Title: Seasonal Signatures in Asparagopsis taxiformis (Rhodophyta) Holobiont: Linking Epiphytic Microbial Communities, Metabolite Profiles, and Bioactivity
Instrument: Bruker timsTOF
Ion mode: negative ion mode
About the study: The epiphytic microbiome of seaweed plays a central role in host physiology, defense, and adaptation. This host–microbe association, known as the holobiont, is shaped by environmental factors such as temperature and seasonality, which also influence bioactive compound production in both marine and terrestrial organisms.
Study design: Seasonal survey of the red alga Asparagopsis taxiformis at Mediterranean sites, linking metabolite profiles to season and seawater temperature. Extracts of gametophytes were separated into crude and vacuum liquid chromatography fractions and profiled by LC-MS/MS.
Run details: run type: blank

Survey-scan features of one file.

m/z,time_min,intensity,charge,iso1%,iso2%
305.2159,7.04,1.2e4,1,15,-
392.8556,7.07,2.7e3,-,-,-
353.2008,7.13,4.2e3,-,-,-
325.1847,7.20,3.5e4,1,22,7
397.2273,7.20,2.3e3,-,-,-
354.8600,7.20,1.7e3,-,-,-
235.1340,7.22,2.1e3,-,-,-
293.1785,7.26,1.4e4,1,20,-
319.2316,7.29,2.7e3,-,-,-
485.2829,7.41,3.7e3,-,-,-
225.1865,7.41,3.5e3,-,-,-
379.1923,7.43,2.5e3,-,-,-
339.2003,7.45,4.9e4,1,20,5
485.1573,7.45,2.3e3,-,-,-
435.3113,7.47,2.6e3,-,-,-
653.3014,7.50,5.6e3,1,44,-
213.1863,7.50,3.8e3,-,-,-
449.3276,7.52,3.3e3,-,-,-
337.2059,7.54,9.7e3,-,-,-
369.3015,7.63,2.6e3,-,-,-
381.2318,7.66,5.4e3,-,-,-
297.2441,7.66,2.0e3,-,-,-
473.2827,7.68,2.2e4,1,35,-
371.3169,7.70,2.8e3,-,-,-
248.8954,7.72,1.7e3,-,-,-
425.2582,7.75,4.4e3,-,-,-
321.2108,7.79,4.9e3,-,-,-
118.9518,7.79,3.3e3,-,-,-
469.2846,7.80,3.1e3,-,-,-
263.1653,7.82,2.7e3,-,-,-
239.2017,7.86,9.0e3,-,-,-
233.1550,7.86,3.6e3,-,-,-
255.2332,7.90,6.6e4,1,18,-
246.8984,7.90,4.6e3,-,-,-
180.9263,7.93,2.7e3,-,-,-
286.8910,7.95,4.0e3,-,-,-
261.0599,7.95,1.6e3,-,-,-
227.2018,7.99,1.1e5,1,16,-
134.9732,7.99,3.0e3,-,-,-
352.8630,8.01,4.1e3,-,-,-
419.1515,8.08,2.0e3,-,-,-
535.2117,8.11,2.7e3,-,-,-
327.2904,8.17,1.6e3,-,-,-
575.2047,8.18,1.6e3,-,-,-
205.1599,8.28,1.9e5,1,16,-
281.2490,8.28,1.8e4,1,21,-
119.9470,8.30,1.6e3,-,-,-
253.2176,8.33,1.6e5,1,18,-
443.1418,8.35,2.9e3,-,-,-
345.2831,8.37,2.2e3,-,-,-
433.3322,8.37,1.9e3,-,-,-
429.2472,8.43,7.1e3,1,30,-
156.9548,8.45,1.7e3,-,-,-
241.2174,8.48,1.3e5,1,17,-
469.2369,8.50,3.4e3,-,-,-
353.3060,8.52,3.9e4,1,26,-
433.3322,8.57,3.1e3,-,-,-
489.2685,8.57,2.9e3,-,-,-
487.2045,8.57,2.6e3,-,-,-
343.2675,8.59,3.3e3,-,-,-
369.2808,8.66,2.1e3,-,-,-
279.2331,8.69,1.7e4,1,22,-
466.2262,8.69,2.1e3,-,-,-
527.2035,8.71,2.6e3,-,-,-
284.2602,8.71,2.3e3,-,-,-
327.1795,8.71,2.0e3,-,-,-
484.3046,8.73,1.0e4,-,-,-
365.2182,8.73,2.3e3,-,-,-
267.2330,8.79,2.6e4,1,14,-
351.2905,8.79,2.1e4,1,23,-
481.3320,8.79,3.6e3,-,-,-
525.1861,8.79,1.5e3,-,-,-
341.2694,8.81,4.6e3,-,-,-
465.2240,8.84,6.7e3,-,-,-
521.2196,8.84,3.6e3,-,-,-
672.2923,8.84,2.8e3,-,-,-
468.2324,8.84,2.5e3,-,-,-
534.3022,8.86,7.0e3,-,-,-
154.9474,8.86,3.2e3,-,-,-
526.2118,8.86,1.7e3,-,-,-
116.9725,8.91,3.4e3,-,-,-
323.2203,8.94,5.9e3,-,-,-
337.2364,8.94,4.2e3,-,-,-
561.4375,8.94,4.2e3,-,-,-
411.2576,8.94,4.0e3,-,-,-
523.2161,8.94,2.6e3,-,-,-
658.2775,8.94,2.3e3,-,-,-
373.2019,8.94,2.2e3,-,-,-
355.3213,8.94,2.0e3,-,-,-
476.2758,8.94,1.8e3,-,-,-
255.2331,8.97,1.6e6,1,17,2
585.5283,8.97,2.3e4,1,41,13
313.1918,8.97,4.7e3,-,-,-
295.2258,8.97,4.2e3,-,-,-
525.2108,8.97,3.9e3,-,-,-
729.6249,8.97,3.7e3,-,-,-
663.5052,8.97,3.3e3,-,-,-
152.8838,8.97,2.6e3,-,-,-
471.2242,8.97,2.5e3,-,-,-
357.3200,9.00,1.6e3,-,-,-
425.1851,9.02,1.8e3,-,-,-
467.2300,9.05,6.5e3,-,-,-
150.8866,9.08,2.3e3,-,-,-
489.1900,9.11,1.8e3,-,-,-
281.2489,9.14,3.1e5,1,20,-
611.5441,9.14,5.6e3,1,45,-
445.2394,9.20,4.7e4,1,30,14
295.2645,9.20,1.2e4,1,18,-
443.2420,9.23,1.0e5,-,-,-
811.5557,9.23,1.6e3,-,-,-
269.2488,9.29,2.0e5,1,18,2
444.2443,9.33,3.2e4,-,-,-
599.5438,9.33,5.6e3,1,43,-
297.2436,9.33,1.5e3,-,-,-
407.2654,9.39,1.4e5,1,29,11
237.9159,9.39,2.4e3,-,-,-
410.2660,9.42,4.0e3,-,-,-
282.2803,9.42,1.7e3,-,-,-
284.2674,9.45,5.1e3,-,-,-
467.2865,9.48,4.4e4,1,31,11
453.2708,9.48,3.0e4,1,32,12
658.2776,9.48,1.2e4,1,30,-
673.2961,9.48,2.7e3,-,-,-
921.4357,9.48,2.3e3,-,-,-
435.2966,9.48,2.2e3,-,-,-
648.2494,9.48,1.9e3,-,-,-
652.2872,9.48,1.8e3,-,-,-
945.4803,9.51,2.8e3,-,-,-
297.2800,9.55,4.3e3,-,-,-
127.0013,9.55,2.0e3,-,-,-
720.2951,9.58,2.0e3,-,-,-
915.5983,9.64,2.3e3,1,66,-
812.5157,9.64,1.8e3,1,78,-
381.3739,9.67,1.9e3,-,-,-
295.2644,9.70,9.8e4,1,21,-
339.3270,9.70,2.1e4,1,21,-
481.3020,9.70,2.9e3,-,-,-
625.5594,9.70,2.5e3,-,-,-
814.5153,9.70,2.0e3,-,-,-
686.3083,9.73,1.2e5,1,30,6
700.3241,9.73,7.2e4,1,31,6
676.2789,9.73,1.1e4,1,32,40
640.3029,9.73,9.1e3,1,33,-
476.2759,9.73,5.5e3,1,32,-
496.2819,9.73,5.0e3,1,30,-
645.4733,9.73,4.0e3,-,-,-
556.3009,9.73,3.7e3,-,-,-
680.3176,9.73,3.6e3,1,35,-
563.2481,9.73,2.8e3,-,-,-
369.3009,9.73,1.5e3,-,-,-
516.2880,9.77,1.2e4,1,33,-
391.0213,9.77,3.5e3,-,-,-
666.3029,9.77,2.3e3,-,-,-
536.2939,9.77,1.9e3,-,-,-
305.0035,9.77,1.9e3,-,-,-
471.2727,9.77,1.8e3,-,-,-
282.2806,9.77,1.8e3,-,-,-
284.2637,9.80,4.0e3,-,-,-
332.2963,9.80,3.7e3,-,-,-
405.0368,9.80,3.2e3,-,-,-
345.0156,9.80,2.1e3,-,-,-
717.5337,9.80,2.1e3,-,-,-
658.2773,9.83,3.0e4,1,25,-
672.2930,9.83,1.6e4,1,36,-
488.2578,9.83,3.8e3,-,-,-
612.2720,9.83,2.8e3,-,-,-
448.2390,9.83,2.1e3,-,-,-
648.2479,9.83,2.1e3,-,-,-
421.2812,9.83,1.9e3,-,-,-
509.4577,9.83,1.6e3,-,-,-
653.5363,9.86,1.1e4,1,47,14
640.5238,9.86,2.3e3,-,-,-
776.5433,9.86,2.2e3,-,-,-
703.5199,9.86,1.6e3,-,-,-
565.2463,9.86,1.6e3,-,-,-
283.2645,9.92,4.6e5,1,19,2
613.5597,9.92,1.4e4,1,43,-
457.2586,9.92,1.8e3,-,-,-
639.5206,9.95,4.8e3,-,-,-
479.3744,9.99,3.6e3,-,-,-
629.4917,9.99,2.1e3,-,-,-
239.0599,10.04,1.9e3,-,-,-
352.2049,10.04,1.6e3,-,-,-
214.8350,10.07,2.2e3,-,-,-
977.6413,10.11,1.2e4,1,60,21
367.3578,10.11,1.0e4,1,31,-
963.6254,10.11,6.9e3,1,65,24
626.2712,10.11,3.7e3,-,-,-
818.3073,10.11,2.8e3,-,-,-
555.2668,10.11,2.5e3,-,-,-
556.2682,10.11,1.6e3,-,-,-
953.5957,10.14,9.9e3,1,55,45
832.3229,10.14,4.6e3,-,-,-
313.0787,10.14,4.1e3,-,-,-
442.2651,10.14,3.3e3,-,-,-
917.6180,10.14,3.2e3,1,52,-
451.2930,10.17,1.4e4,1,34,-
720.2952,10.17,4.8e3,-,-,-
328.2859,10.17,3.0e3,-,-,-
405.2861,10.23,9.9e3,1,35,-
